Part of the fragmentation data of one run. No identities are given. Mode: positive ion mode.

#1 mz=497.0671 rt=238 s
strong (>30%): 267.0628 231.0152
medium (5-30%): 233.0083 232.0147 216.1249 197.0246 191.1110 178.0634 167.0665 114.1281
weak (<5%): 221.0764 219.1360 184.0591 145.0492

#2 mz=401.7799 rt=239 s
strong (>30%): 233.1673 114.1299
medium (5-30%): 388.2581 374.2456 288.2099 261.1622 259.1068 211.1404 175.1190 167.1163 133.9682 120.0826 105.0686 100.1166

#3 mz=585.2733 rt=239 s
strong (>30%): 305.1360 213.1243 114.1289
medium (5-30%): 549.3550 548.3573 374.2430 303.1225 262.1082 234.1151 233.1659 214.1233 115.1306
weak (<5%): 306.1374 261.1603

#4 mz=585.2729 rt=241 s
strong (>30%): 303.1225 216.1252 213.1236 114.1300
medium (5-30%): 583.3542 548.3505 374.2405 369.2423 305.1279 288.2041 234.1160 175.1200 159.0667 115.1304

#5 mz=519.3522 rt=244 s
strong (>30%): 275.1724 247.1806 100.1134
medium (5-30%): 517.3032 501.3437 388.2624 276.1794 248.1803 245.1868 233.1663 132.1019 114.1280 101.1159
weak (<5%): 403.1672

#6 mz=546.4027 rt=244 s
strong (>30%): 402.2730 289.1910 114.1284
medium (5-30%): 529.3716 290.1920 261.1968 224.1663 115.1316
weak (<5%): 530.3796 403.2812 374.2788 292.1923 202.1107 100.1108

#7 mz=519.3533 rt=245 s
strong (>30%): 275.1742 247.1778 100.1144
medium (5-30%): 388.2593 368.1321 339.1907 303.1128 293.1283 261.1624 245.1852 233.1621 202.1048 130.0671 114.1268

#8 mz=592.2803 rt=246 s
strong (>30%): 114.1289
medium (5-30%): 592.2791 563.3716 562.3742 389.2582 388.2613 175.1181 100.1126
weak (<5%): 402.2780 302.2155 261.1627 233.1692 231.0163 115.1316

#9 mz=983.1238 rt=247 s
strong (>30%): 504.0571 503.0535
medium (5-30%): 505.0533
weak (<5%): 409.1001

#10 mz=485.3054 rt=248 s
strong (>30%): 114.1296
medium (5-30%): 455.2546 374.2445 288.2022 263.1273 245.1192 233.1646 222.0849 221.0818 203.0727 175.1198 115.1312
weak (<5%): 233.0141 120.0820

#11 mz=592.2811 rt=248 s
strong (>30%): 562.3747 114.1301
medium (5-30%): 564.3737 563.3801 416.2646 388.2576 261.1994 261.1605 233.1697 231.0134 221.0768 185.1003 115.1333 100.1126

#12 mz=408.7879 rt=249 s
strong (>30%): 114.1289
medium (5-30%): 388.2642 302.2197 298.1874 288.1968 233.1659 120.0816 115.1315 101.1165 100.1141
weak (<5%): 402.2836 337.2077 289.1924 261.1541

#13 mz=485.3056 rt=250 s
strong (>30%): 114.1286
medium (5-30%): 380.2400 374.2415 303.1211 293.1095 261.1637 233.1664 222.0832 221.0794 217.1219 207.1351 185.1061 175.0783 100.1157

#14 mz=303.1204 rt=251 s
strong (>30%): 303.1184 259.0578
medium (5-30%): 295.1179 260.0608 185.1308 173.1263 135.0798 119.0905 106.0689
weak (<5%): 286.1140 173.0844 172.0470 171.1147 122.0544

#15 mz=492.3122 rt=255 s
strong (>30%): 114.1284
medium (5-30%): 455.2475 388.2584 245.1175 233.1644 221.0806 217.1218 203.0691 185.1020 175.1183 115.1311 100.1132
weak (<5%): 263.1280 261.1587

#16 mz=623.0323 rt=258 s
strong (>30%): 623.0323 558.0168 540.0044 477.9886
medium (5-30%): 541.0080 475.9925 457.9812 455.9861 415.9717 413.9761 393.9702 351.9596 331.9525 289.9436

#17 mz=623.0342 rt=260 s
strong (>30%): 623.0364 558.0200 540.0101 477.9928
medium (5-30%): 541.0119 475.9965 457.9873 455.9914 415.9745 413.9796 393.9724 351.9625 331.9558 289.9445

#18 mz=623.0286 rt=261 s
strong (>30%): 558.0212 540.0106 477.9932
medium (5-30%): 541.0132 475.9971 457.9869 455.9910 415.9761 413.9792 393.9717 351.9627 331.9546 289.9458
weak (<5%): 559.0244

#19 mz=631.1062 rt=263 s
strong (>30%): 631.1071 614.0952 613.0911 571.0840 300.0620
medium (5-30%): 589.0874 587.1185 587.0891 527.0912 314.1384 301.0724 288.0641 258.0542 245.0435

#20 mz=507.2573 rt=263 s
strong (>30%): 298.1517 270.1590
medium (5-30%): 441.1921 411.2311 344.1348 302.1511 299.1533 273.1617 271.1632 269.1060 203.0669 185.0538 175.0720 157.0748

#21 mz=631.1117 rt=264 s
strong (>30%): 631.1193 613.1017 571.1031 300.0667 258.0587
medium (5-30%): 588.1196 587.1287 587.0858 572.0916 570.1053 569.1070 302.0723 288.0669 262.1277

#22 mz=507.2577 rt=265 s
strong (>30%): 302.1501 270.1625
medium (5-30%): 412.2436 411.2359 303.1520 298.1575 284.1335 271.1619 205.0979 203.0704 188.0804 185.0555 175.0745 157.0773

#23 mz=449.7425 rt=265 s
strong (>30%): 448.2314 302.1527 298.1567 270.1639 159.1155
medium (5-30%): 441.2037 411.2477 353.1509 299.1624 271.1656 188.0711 159.0949 157.0771 114.0942

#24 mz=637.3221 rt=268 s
strong (>30%): 296.0911 268.0968
medium (5-30%): 409.1738 297.0965 269.1014
weak (<5%): 602.0240 298.0984 229.1547 116.0710

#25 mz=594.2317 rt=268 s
strong (>30%): 268.0957 245.1180 221.0810 203.0710
medium (5-30%): 269.0991 263.1268 235.1349 227.1059 222.0827 217.1239 203.1071 199.1124 189.1290 175.0752

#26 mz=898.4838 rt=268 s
strong (>30%): 898.4843 713.3826 712.3812 411.2398 302.1505 298.1548 270.1605
medium (5-30%): 870.4919 785.3996 486.2104 441.1939 415.2348 412.2417 271.1599

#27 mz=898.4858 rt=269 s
strong (>30%): 713.3879 712.3856 411.2396 302.1507 298.1562 270.1606
medium (5-30%): 898.4835 785.3956 486.2186 441.1919 415.2365 412.2439 299.1562 277.1779

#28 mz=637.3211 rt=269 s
strong (>30%): 296.0935 268.0972
medium (5-30%): 409.1731 297.0950 269.0999 229.1550
weak (<5%): 622.0226 602.0192 268.0585 230.1619

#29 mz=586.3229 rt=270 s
strong (>30%): 586.3278
medium (5-30%): 558.0201 324.2310 290.0799 285.0958 275.1485 254.0937 231.0823 216.1253 215.1683 203.1406 201.1613 159.1252 102.0951

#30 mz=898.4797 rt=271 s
strong (>30%): 898.4798 713.3751 712.3834 412.2398 411.2346 302.1485 298.1518 270.1569
medium (5-30%): 714.3802 486.2134 441.1875 415.2275 303.1466 277.1749

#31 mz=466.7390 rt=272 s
strong (>30%): 332.1348 304.1419 302.1498 159.1113 157.0735
medium (5-30%): 445.2217 441.1854 333.1381 305.1419 269.1051 188.0668 187.1087 159.0871 114.0907

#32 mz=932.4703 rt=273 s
strong (>30%): 932.4637 747.3681 746.3653 445.2208 332.1375 302.1480
medium (5-30%): 904.4662 748.3746 633.2803 446.2204 415.2324 332.1043 304.1422 303.1524

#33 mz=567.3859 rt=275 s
strong (>30%): 426.2700 327.2023 324.2263 215.1757 214.1183
medium (5-30%): 512.3292 511.3245 427.2784 409.2778 398.2758 216.1796 215.1205 211.1422 183.1483

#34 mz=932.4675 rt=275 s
strong (>30%): 932.4675 747.3698 746.3647 445.2239 332.1393 304.1437 302.1504
medium (5-30%): 905.4619 904.4709 446.2158 441.1906 415.2301 303.1561 157.0712

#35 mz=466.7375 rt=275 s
strong (>30%): 445.2238 332.1391 304.1444 188.0712 159.1141 157.0745
medium (5-30%): 446.2200 333.1439 305.1486 303.1382 302.1486 146.0660 120.0857 114.1301

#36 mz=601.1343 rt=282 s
strong (>30%): 601.1317 557.1071 300.0598 258.0517
medium (5-30%): 583.1178 559.1182 558.1082 541.1134 516.0961 515.0947 302.0774 301.0680 259.0580 229.0494

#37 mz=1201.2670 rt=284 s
strong (>30%): 602.1334 601.1311
medium (5-30%): 812.9155 622.0478 603.1329 599.1279 560.7969 555.2958 515.3385 485.2943 483.2431 422.2082 319.1280 240.0712

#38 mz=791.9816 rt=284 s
strong (>30%): 402.2738 302.1503 114.1296
medium (5-30%): 791.9880 713.3758 712.3817 530.3681 529.3730 415.2318 411.2403 388.2532 303.1494 289.1922 261.2000

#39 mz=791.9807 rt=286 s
strong (>30%): 529.3770 302.1506 114.1287
medium (5-30%): 791.9766 713.3842 712.3795 530.3749 411.2351 403.2817 402.2731 303.1523 298.1564 289.1891 115.1321

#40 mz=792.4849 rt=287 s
strong (>30%): 529.3792 402.2742 302.1517 114.1275
medium (5-30%): 713.3899 712.3751 415.2395 411.2323 403.2829 388.2626 298.1551 289.1908 205.0970 115.1323

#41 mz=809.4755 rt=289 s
strong (>30%): 530.3803 529.3727 402.2750 302.1472 114.1295
medium (5-30%): 809.4807 747.3609 746.3639 525.3121 445.2288 403.2823 343.2077 289.1937 115.1317

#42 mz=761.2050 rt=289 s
strong (>30%): 251.0631 231.0141 178.0622
medium (5-30%): 668.2553 531.2032 388.1271 263.1011 248.0588 220.0627 205.0594 198.0356 189.1293 179.0670 160.0419

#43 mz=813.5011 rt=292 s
strong (>30%): 402.2733 114.1292
medium (5-30%): 813.4941 525.3218 516.3632 515.3588 412.2304 403.2840 289.1903 281.1395 261.1968 221.0827 142.0865 115.1309

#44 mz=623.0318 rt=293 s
strong (>30%): 623.0320 558.0145 540.0048 477.9879
medium (5-30%): 541.0085 475.9929 457.9814 455.9860 415.9709 413.9753 393.9695 351.9582 331.9530 289.9410

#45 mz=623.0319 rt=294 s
strong (>30%): 623.0318 558.0156 540.0063 477.9884
medium (5-30%): 541.0089 475.9936 455.9876 415.9724 413.9758 393.9715 353.9549 351.9600 331.9538 289.9431

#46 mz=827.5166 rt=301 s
strong (>30%): 402.2774 114.1277
medium (5-30%): 539.3357 530.3784 529.3698 426.2521 416.2900 403.2739 289.1896 281.1385 263.1303 261.2000 241.1921 221.0797

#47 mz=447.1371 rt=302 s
strong (>30%): 337.1525
medium (5-30%): 338.1558 269.0901 189.0397 172.0382 121.1058
weak (<5%): 420.2359 394.1830 339.1633 309.1575 248.0788 215.1796 213.0390 147.1151

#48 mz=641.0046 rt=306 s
strong (>30%): 602.0216
medium (5-30%): 639.3687 483.9734 371.1810 368.2567 353.2307 338.1550 325.1135 221.0772 217.1241 197.0720 183.1530 166.1691 146.0914

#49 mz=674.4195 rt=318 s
strong (>30%): 245.0826
medium (5-30%): 247.0833 246.0869 201.0932 186.0691
weak (<5%): 202.0984 142.0217

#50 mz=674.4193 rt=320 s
strong (>30%): 245.0825
medium (5-30%): 247.0796 246.0866 201.0928 186.0700
weak (<5%): 202.0985 142.0195

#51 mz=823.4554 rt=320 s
strong (>30%): 455.2500 370.1967 257.1127
medium (5-30%): 456.2523 371.2012 369.2105 342.2006 284.1598 271.1298 266.1512 258.1131 128.0712 102.0587
weak (<5%): 259.1155

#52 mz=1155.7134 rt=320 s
strong (>30%): 1155.7163
weak (<5%): 626.3472 569.3354 561.3173 525.2850 427.2284 369.2029 363.1648 347.1201 332.1522 325.1642 299.1631 219.1120 215.1414

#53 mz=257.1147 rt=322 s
strong (>30%): 167.0719 149.0604 121.0301
medium (5-30%): 231.0168 195.1023 175.1098 168.0762 150.0650 147.0795 122.0350 111.0470 95.0499
weak (<5%): 241.0409 161.0992

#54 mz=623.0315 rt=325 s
strong (>30%): 623.0315 558.0151 540.0048 477.9867
medium (5-30%): 541.0096 475.9908 457.9814 455.9850 415.9708 413.9759 393.9701 351.9583 331.9538 289.9396

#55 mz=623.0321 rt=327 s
strong (>30%): 623.0334 558.0182 540.0068 477.9896
medium (5-30%): 541.0104 475.9936 457.9867 455.9876 415.9720 413.9773 393.9713 373.9643 351.9607 331.9516

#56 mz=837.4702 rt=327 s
strong (>30%): 384.2110 271.1297
medium (5-30%): 470.2658 469.2674 455.2502 385.2185 370.2058 369.2129 284.1606 272.1356 257.1141 142.0863
weak (<5%): 371.2073 356.2223

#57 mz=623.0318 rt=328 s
strong (>30%): 623.0316 558.0161 540.0054 477.9892
medium (5-30%): 541.0082 475.9929 457.9842 455.9872 415.9742 413.9766 393.9709 351.9592 331.9535 289.9418

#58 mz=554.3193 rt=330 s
strong (>30%): 370.1985 257.1122
medium (5-30%): 554.3245 469.2722 423.2523 416.2550 369.2118 270.1423 259.1256 258.1129 243.1326 211.1461 128.0749 102.0576

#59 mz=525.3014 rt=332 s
strong (>30%): 242.1122
medium (5-30%): 370.1929 342.1801 341.1784 313.1913 257.1073 244.1315 214.1155 211.1412 197.1258 183.1538 142.0848 131.0838 114.0557

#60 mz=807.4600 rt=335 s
strong (>30%): 441.2330 370.1963 356.1807 257.1127
medium (5-30%): 456.2587 455.2484 442.2322 371.1950 369.2167 328.1896 284.1612 271.1276 258.1142 128.0706

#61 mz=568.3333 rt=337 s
strong (>30%): 355.1970 310.2125 271.1278 256.1292 197.1291
medium (5-30%): 324.2294 282.1794 257.1259 211.1434 201.1591 198.1309 183.1488 169.1349 142.0883

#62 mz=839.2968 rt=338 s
strong (>30%): 431.1420
medium (5-30%): 433.1399 432.1447 337.1513 241.0073
weak (<5%): 384.1480 363.0797 338.1555

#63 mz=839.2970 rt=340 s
strong (>30%): 431.1420
medium (5-30%): 470.2672 469.2612 433.1377 432.1430 385.2132 384.2106 356.2098 337.1517 284.1620 271.1289 257.1240 241.0090
weak (<5%): 426.2397

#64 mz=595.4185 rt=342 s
strong (>30%): 324.2275 310.2124 211.1450 197.1289 183.1491
medium (5-30%): 410.2819 409.2801 396.2651 395.2689 325.2304 255.1716 201.1597 187.1436 169.1349

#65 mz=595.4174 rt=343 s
strong (>30%): 310.2129 211.1435 201.1590 197.1289 169.1342
medium (5-30%): 396.2655 395.2632 369.2125 325.2337 324.2289 311.2175 270.1440 198.1325 183.1485

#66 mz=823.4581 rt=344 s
strong (>30%): 455.2549 370.1971 369.2130 271.1280 257.1136
medium (5-30%): 469.2684 456.2569 384.2159 371.2016 342.2026 284.1613 272.1340 270.1447 142.0841

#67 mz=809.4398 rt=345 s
strong (>30%): 441.2331 356.1809 257.1134
medium (5-30%): 442.2366 369.2128 357.1834 328.1858 284.1583 258.1158 128.0719
weak (<5%): 370.2100 358.1869 266.1506 185.0920

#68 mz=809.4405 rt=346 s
strong (>30%): 441.2326 356.1819 257.1135
medium (5-30%): 455.2518 442.2392 370.1983 369.2126 357.1851 328.1869 284.1614 258.1164 128.0712
weak (<5%): 371.2020 285.1641

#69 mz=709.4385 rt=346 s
strong (>30%): 455.2504 441.2346 395.2645 370.1989 369.2126 356.1808 257.1129
medium (5-30%): 409.2801 357.1839 324.2273 310.2126 284.1613 258.1163 201.1599

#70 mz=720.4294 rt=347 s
strong (>30%): 631.4121 617.3941 469.2622 455.2489 441.2329 409.2803 384.2108 370.1960 369.2109 356.1817 271.1276 257.1117 201.1581
medium (5-30%): 324.2269

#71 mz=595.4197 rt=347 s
strong (>30%): 395.2661 324.2289 310.2132 211.1452 201.1601 197.1297 183.1490 169.1355
medium (5-30%): 593.8514 409.2871 325.2307 296.2003 215.1783 187.1447

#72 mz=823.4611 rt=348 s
strong (>30%): 455.2545 454.2653 370.2003 369.2139 257.1144 256.1296
medium (5-30%): 456.2512 384.2139 371.2005 342.2030 341.2215 284.1626 271.1299 128.0724

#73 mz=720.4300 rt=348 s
strong (>30%): 469.2665 455.2545 409.2798 384.2133 370.2045 369.2140 324.2259 271.1292 257.1153 256.1300 201.1608
medium (5-30%): 356.1843 284.1622 215.1754

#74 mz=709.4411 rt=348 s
strong (>30%): 455.2556 441.2377 395.2686 370.2012 369.2156 356.1855 257.1152
medium (5-30%): 409.2838 371.2075 324.2299 310.2141 284.1638 215.1779 201.1605

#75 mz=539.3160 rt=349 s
strong (>30%): 483.2496 256.1299
medium (5-30%): 355.1985 337.2734 257.1316 242.1126 228.1342 200.1404 146.9816 128.0729 104.1096 101.0722
weak (<5%): 484.2591 327.2096

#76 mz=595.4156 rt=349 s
strong (>30%): 593.3544 395.2679 324.2294 310.2133 211.1461 197.1294 183.1504
medium (5-30%): 593.8546 409.2838 325.2354 311.2190 201.1613 187.1431 169.1358

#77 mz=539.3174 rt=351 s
strong (>30%): 256.1282 243.0986
medium (5-30%): 483.2487 356.1830 355.1933 337.2729 328.1870 327.2002 257.1320 228.1327 146.9837 128.0706 104.1094 101.0736

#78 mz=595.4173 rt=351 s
strong (>30%): 310.2131 201.1612 197.1295
medium (5-30%): 593.8494 593.3517 395.2639 324.2323 311.2161 271.1271 215.1743 211.1452 198.1322 183.1494 169.1351

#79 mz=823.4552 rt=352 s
strong (>30%): 455.2456 370.1899 271.1227
medium (5-30%): 456.2490 371.1927 369.2087 342.1942 284.1550 272.1273 142.0933
weak (<5%): 356.1769 314.1639 266.1469 257.1081

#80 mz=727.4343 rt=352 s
strong (>30%): 631.4053 455.2431 370.1931 271.1281 201.1593
medium (5-30%): 632.4062 469.2605 456.2460 384.2058 371.1956 369.2090 342.2007 272.1290 142.0875

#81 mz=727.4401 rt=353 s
strong (>30%): 631.4102 469.2627 455.2454 384.2089 370.1933 271.1259 257.1110 201.1574
medium (5-30%): 632.4133 617.3958 456.2483 371.1971 369.2077 356.1780

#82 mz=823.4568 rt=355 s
strong (>30%): 455.2486 370.1966 257.1132
medium (5-30%): 456.2513 371.1996 369.2121 342.2015 284.1602 258.1161 128.0714
weak (<5%): 343.2044 271.1285 270.1436 266.1494

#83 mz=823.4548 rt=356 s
strong (>30%): 455.2491 370.1960 257.1123
medium (5-30%): 456.2523 371.2002 369.2122 342.2010 284.1596 258.1158 128.0710
weak (<5%): 372.2001 328.1862 266.1490 102.0560

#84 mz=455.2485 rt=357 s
strong (>30%): 313.2720
medium (5-30%): 314.2744 282.2773 257.1121 256.1253 128.0709
weak (<5%): 315.2771 283.2831 239.2338 216.0574 155.0102 102.0556 101.0738

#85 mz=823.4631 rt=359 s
strong (>30%): 455.2499 454.2612 370.1970 369.2106 257.1126 256.1273
medium (5-30%): 456.2513 384.2090 371.2047 342.2043 341.2141 284.1574 271.1265 258.1172

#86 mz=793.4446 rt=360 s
strong (>30%): 441.2324 356.1802 257.1126
medium (5-30%): 442.2371 357.1833 353.2162 328.1852 268.1645 258.1151 169.0966 128.0709
weak (<5%): 358.1856 354.2221 314.1684

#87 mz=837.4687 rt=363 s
strong (>30%): 469.2612 384.2089 271.1263
medium (5-30%): 470.2651 385.2122 370.2023 369.2090 356.2133 284.1580 272.1298 142.0860
weak (<5%): 455.2477 328.1820 266.1469

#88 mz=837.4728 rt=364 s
strong (>30%): 469.2626 384.2102 271.1274
medium (5-30%): 470.2657 385.2126 370.1965 369.2109 356.2150 284.1596 272.1302 257.1129 142.0865
weak (<5%): 455.2491 266.1485

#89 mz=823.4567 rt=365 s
strong (>30%): 455.2494 370.1966 257.1129
medium (5-30%): 456.2522 371.1991 369.2124 342.2014 284.1598 258.1160 128.0717
weak (<5%): 343.2049 271.1293 266.1509 102.0566

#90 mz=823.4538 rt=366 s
strong (>30%): 455.2415 370.1875 257.1037
medium (5-30%): 456.2436 371.1908 369.2043 342.1920 284.1516 258.1060 128.0600
weak (<5%): 372.1929 343.1972 271.1197 266.1418

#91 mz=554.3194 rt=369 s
strong (>30%): 257.1128
medium (5-30%): 371.1976 370.1966 342.1999 258.1163 215.1382 128.0713 102.0564
weak (<5%): 469.2644 270.1437 243.1347

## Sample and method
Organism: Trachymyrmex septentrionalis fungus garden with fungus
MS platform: maXis
Extract: dichloromethane-methanol 2:1
Material: fungus garden
Method: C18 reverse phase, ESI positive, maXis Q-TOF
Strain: JKS1884
Dataset: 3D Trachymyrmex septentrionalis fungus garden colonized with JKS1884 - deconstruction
